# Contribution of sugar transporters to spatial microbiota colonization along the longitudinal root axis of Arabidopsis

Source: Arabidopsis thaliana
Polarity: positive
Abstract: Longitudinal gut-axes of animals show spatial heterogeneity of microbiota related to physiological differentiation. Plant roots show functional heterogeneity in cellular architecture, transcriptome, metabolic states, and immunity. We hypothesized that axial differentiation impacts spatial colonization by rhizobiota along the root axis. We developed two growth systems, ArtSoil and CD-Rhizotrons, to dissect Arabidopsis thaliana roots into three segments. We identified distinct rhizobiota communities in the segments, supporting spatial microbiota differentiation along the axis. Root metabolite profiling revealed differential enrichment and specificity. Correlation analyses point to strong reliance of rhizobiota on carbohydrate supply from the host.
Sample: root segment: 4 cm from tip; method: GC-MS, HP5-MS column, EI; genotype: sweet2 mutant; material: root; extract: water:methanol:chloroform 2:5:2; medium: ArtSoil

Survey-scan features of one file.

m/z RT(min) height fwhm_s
114.0 17.12 2.6e3 2
182.0 17.12 2.4e3 2
102.0 17.12 2.2e3 3
232.1 17.12 2.2e3 2
144.0 17.12 1.6e3 3
275.1 17.12 1.4e3 2
311.0 17.12 1.3e3 1
206.0 17.12 1.2e3 5
165.0 17.12 1.1e3 1
179.0 17.13 1.7e3 2
232.0 17.18 1.3e3 3
277.0 17.19 1.4e3 2
172.1 17.19 4.6e3 2
202.0 17.19 1.2e3 2
262.0 17.19 1.2e3 2
103.0 17.19 1.0e4 2
394.1 17.19 3.2e3 2
364.1 17.19 2.4e3 1
393.2 17.19 2.3e3 2
235.0 17.19 1.9e3 2
306.0 17.19 1.5e3 2
245.0 17.19 1.3e3 2
334.1 17.20 8.3e3 2
335.1 17.20 3.5e3 2
305.1 17.20 2.5e3 2
173.0 17.20 1.7e3 2
365.1 17.20 1.6e3 2
395.1 17.20 1.6e3 2
189.0 17.20 2.4e3 2
253.0 17.26 3.4e3 3
327.0 17.29 1.6e3 2
342.0 17.29 1.6e3 2
341.0 17.29 3.8e3 2
295.0 17.29 2.9e3 2
400.9 17.29 2.0e3 2
267.0 17.29 2.1e3 2
415.0 17.29 1.7e3 2
205.0 17.29 1.5e3 2
264.9 17.29 1.2e3 2
369.0 17.29 1.2e3 2
144.1 17.31 1.3e3 2
70.0 17.32 2.4e3 3
284.2 17.33 5.0e3 2
152.1 17.33 1.9e3 2
361.1 17.37 1.7e3 2
331.1 17.38 2.0e3 3
368.1 17.38 1.4e3 1
161.0 17.39 1.9e3 2
116.0 17.39 2.8e3 2
117.0 17.39 6.7e3 2
118.0 17.39 1.3e3 2
71.1 17.42 3.5e3 3
99.0 17.42 1.6e3 2
85.1 17.42 3.0e3 3
96.9 17.54 1.6e3 25
393.1 17.55 2.1e3 2
98.0 17.57 3.1e3 2
194.0 17.58 1.4e3 2
319.1 17.61 2.0e3 3
156.0 17.61 1.4e3 3
290.1 17.62 4.5e3 3
342.1 17.62 1.9e3 3
291.1 17.62 1.6e3 3
205.0 17.63 2.1e3 3
91.0 17.66 1.3e3 23
221.0 17.69 3.6e3 2
295.0 17.69 1.5e3 2
245.0 17.72 1.4e3 2
203.0 17.77 1.3e3 2
355.2 17.79 1.5e3 2
204.0 17.80 4.3e3 3
218.1 17.82 2.3e3 3
459.1 17.82 1.2e3 2
315.1 17.83 9.8e3 2
217.1 17.83 8.7e3 3
157.0 17.83 1.5e3 3
299.1 17.83 9.2e3 3
387.1 17.84 7.0e3 2
357.1 17.84 2.7e3 2
247.1 17.84 2.7e3 2
160.0 17.84 1.8e3 2
331.0 17.84 1.6e3 3
314.0 17.84 1.3e3 2
130.0 17.90 1.9e3 4
217.1 17.91 7.0e3 3
357.1 17.91 5.1e3 2
160.0 17.91 4.8e3 2
157.0 17.91 3.4e3 2
230.0 17.91 1.6e3 2
186.0 17.91 1.4e3 1
243.0 17.91 1.2e3 2
247.1 17.91 6.7e3 2
315.1 17.91 5.8e3 2
129.0 17.91 5.3e3 2
204.0 17.91 2.9e3 3
161.0 17.91 2.8e3 1
314.0 17.91 2.5e3 2
471.1 17.91 2.4e3 2
331.1 17.91 2.2e3 2
101.0 17.91 2.0e3 3
116.0 17.91 1.8e3 2
189.0 17.91 1.5e3 2
143.0 17.91 1.4e3 2
317.0 17.91 1.3e3 2
219.0 17.91 1.2e3 3
218.1 17.92 2.2e3 3
358.1 17.92 2.1e3 2
203.0 17.92 1.6e3 2
283.0 17.92 1.6e3 3
210.9 17.92 1.5e3 2
316.1 17.92 2.3e3 2
205.1 17.92 1.9e3 3
89.0 17.92 1.6e3 3
285.2 18.01 2.8e3 2
267.1 18.01 1.9e3 2
83.0 18.01 1.3e3 3
284.1 18.01 1.1e3 1
245.0 18.02 2.1e3 2
205.0 18.02 1.9e3 3
417.1 18.02 1.9e3 2
300.0 18.04 1.2e3 3
299.0 18.05 4.4e3 2
387.1 18.05 3.5e3 2
315.0 18.05 1.9e3 3
247.0 18.05 1.4e3 2
357.0 18.05 1.3e3 2
71.0 18.08 3.2e3 2
99.0 18.09 1.3e3 2
85.1 18.09 3.1e3 3
113.0 18.09 1.2e3 5
97.1 18.12 1.4e3 1
219.0 18.17 1.4e3 2
217.1 18.18 6.2e3 2
204.1 18.18 4.5e3 2
292.0 18.18 1.7e3 2
305.0 18.18 1.4e3 2
342.2 18.18 1.2e3 2
239.1 18.20 2.3e3 2
369.1 18.23 2.1e3 2
295.1 18.24 4.6e3 2
431.1 18.24 4.5e3 2
266.9 18.24 3.5e3 2
326.9 18.24 2.3e3 3
265.0 18.24 1.6e3 2
433.1 18.24 1.5e3 2
416.0 18.24 1.2e3 2
503.1 18.24 7.3e3 2
430.1 18.24 7.0e3 2
341.0 18.24 4.9e3 2
505.1 18.24 2.5e3 2
415.1 18.24 2.4e3 2
342.0 18.24 1.9e3 2
324.9 18.24 1.7e3 2
96.9 18.24 1.7e3 9
342.9 18.24 1.3e3 2
267.9 18.24 1.2e3 3
217.1 18.24 9.2e3 3
103.0 18.24 4.5e3 4
319.1 18.24 2.6e3 2
218.1 18.24 2.6e3 3
401.0 18.24 2.4e3 2
191.0 18.25 8.7e3 3
331.1 18.25 5.3e3 2
259.0 18.25 2.5e3 2
262.1 18.25 2.2e3 2
192.0 18.25 2.2e3 2
305.1 18.25 2.0e3 2
189.0 18.25 1.5e3 3
84.0 18.25 1.4e3 3
206.0 18.25 1.3e3 3
205.1 18.25 4.0e3 3
307.1 18.25 3.3e3 2
204.0 18.25 3.3e3 3
421.2 18.25 2.4e3 2
169.0 18.25 1.2e3 3
145.0 18.36 1.6e3 2
96.9 18.36 1.5e3 23
132.0 18.37 2.7e3 2
369.3 18.37 2.8e3 2
218.1 18.37 2.3e3 2
404.1 18.38 1.7e3 2
256.1 18.39 1.2e3 1
319.1 18.41 1.4e3 2
307.1 18.41 1.3e3 2
331.1 18.42 1.7e3 3
182.0 18.48 1.5e3 1
197.0 18.52 2.2e3 2
387.1 18.55 3.7e3 2
389.1 18.55 2.1e3 2
315.1 18.56 6.9e3 2
299.0 18.56 6.7e3 2
343.0 18.56 1.4e3 2
201.0 18.59 1.4e3 2
243.0 18.60 1.7e3 2
245.0 18.60 1.6e3 2
169.0 18.60 1.2e3 2
257.0 18.60 1.1e3 3
295.0 18.63 1.4e3 2
221.0 18.63 2.9e3 2
204.1 18.64 3.5e3 2
